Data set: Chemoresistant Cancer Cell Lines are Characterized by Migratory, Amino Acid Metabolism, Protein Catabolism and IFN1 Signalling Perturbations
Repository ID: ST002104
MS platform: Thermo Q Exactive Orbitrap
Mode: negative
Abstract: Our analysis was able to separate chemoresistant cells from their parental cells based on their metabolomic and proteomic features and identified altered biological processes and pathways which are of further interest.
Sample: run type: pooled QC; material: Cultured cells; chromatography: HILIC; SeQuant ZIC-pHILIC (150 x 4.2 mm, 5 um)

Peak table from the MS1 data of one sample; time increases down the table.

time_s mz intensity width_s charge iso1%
226 155.1074 6.5e5 9 - -
226 216.0556 3.8e5 5 - -
227 301.7670 1.9e6 66 - -
227 249.0317 9.8e5 8 - -
228 582.3394 2.0e6 26 - -
228 217.0519 1.1e6 15 - -
228 221.8110 5.0e5 15 - -
228 390.6988 4.8e5 14 - -
228 452.2775 4.3e5 10 - -
228 483.1674 3.7e5 7 - -
229 691.3981 3.1e6 12 1 49
229 460.3268 1.8e6 22 - -
229 663.3666 1.6e6 14 1 58
229 654.4914 7.1e5 14 - -
229 283.2215 6.5e5 7 - -
229 708.3422 6.4e5 10 - -
230 283.8004 1.4e6 24 - -
230 287.7969 1.0e6 25 - -
230 146.0536 3.8e5 12 - -
231 200.1413 1.2e6 15 - -
231 519.9207 9.2e5 10 - -
231 117.0343 6.4e5 9 - -
231 583.3437 5.9e5 16 - -
231 542.3448 5.8e5 14 - -
231 200.6429 5.3e5 14 - -
231 295.7675 5.0e5 10 - -
231 202.0902 4.9e5 7 - -
231 778.5585 4.4e5 15 - -
232 276.7988 2.9e6 31 - -
232 667.1891 2.0e6 9 1 39
232 476.6257 1.7e6 24 - -
232 729.1097 1.1e6 9 1 53
232 785.4253 1.0e6 10 1 46
232 238.1078 8.0e5 24 - -
232 652.4923 6.1e5 19 - -
232 849.6028 4.5e5 8 - -
232 159.8865 4.2e5 8 - -
233 434.9831 1.0e6 11 - -
233 116.9342 8.6e5 19 - -
233 415.0215 6.8e5 10 - -
233 693.4002 6.3e5 6 - -
233 201.0224 3.7e5 13 - -
233 556.3237 2.4e6 24 - -
233 561.5614 1.0e6 16 - -
233 523.9177 6.5e5 7 - -
233 315.7307 5.7e5 13 - -
233 389.6908 5.4e5 14 - -
233 230.9962 4.8e5 8 - -
234 474.6272 2.6e6 24 - -
234 209.8273 1.7e6 24 - -
234 413.0232 1.4e6 12 - -
234 521.9193 1.2e6 11 - -
234 333.1233 8.9e5 7 - -
234 367.7295 8.1e5 14 - -
234 363.7334 5.2e5 18 - -
234 123.9063 3.7e5 5 - -
235 432.2953 1.1e6 10 - -
235 98.9335 1.0e6 10 - -
235 488.5978 5.3e5 8 - -
235 229.7908 5.0e5 11 - -
236 189.8643 1.1e6 25 - -
236 374.7314 1.0e6 18 - -
236 203.8239 5.1e5 5 - -
237 96.9695 9.5e5 32 - -
237 557.3279 9.2e5 7 - -
238 201.0754 1.4e6 3 - -
239 392.2878 2.3e6 7 - -
239 278.7963 1.7e6 13 - -
240 515.3271 1.5e6 16 - -
241 230.7661 2.2e6 15 - -
242 532.4288 2.2e6 17 - -
242 565.8444 2.2e6 5 - -
243 201.2017 2.9e6 5 - -
243 388.9835 2.3e6 7 - -
245 155.1432 2.4e6 13 - -
245 92.0677 2.0e6 11 - -
247 390.9812 2.2e6 23 - -
248 569.8414 3.5e6 24 - -
248 234.7615 2.7e6 12 - -
248 381.0125 2.5e6 24 - -
249 539.4113 3.5e6 23 - -
249 281.2483 3.1e6 15 - -
249 265.0696 2.6e6 15 - -
250 298.7599 3.1e6 52 - -
251 89.0242 2.4e6 96 - -
251 301.0448 1.7e6 4 - -
252 352.0030 2.8e6 24 - -
252 199.1706 2.1e6 10 - -
255 201.0704 3.4e6 9 - -
256 201.0968 2.7e6 8 - -
256 847.5892 2.2e6 15 - -
257 237.1259 2.7e6 17 - -
257 245.1552 2.2e6 18 - -
257 388.9835 1.6e6 7 - -
257 223.1307 1.4e6 7 - -
257 479.9134 1.4e6 7 - -
258 276.7990 2.7e6 18 - -
258 202.1213 2.0e6 15 - -
259 299.0473 1.6e6 9 - -
259 184.1417 1.3e6 12 - -
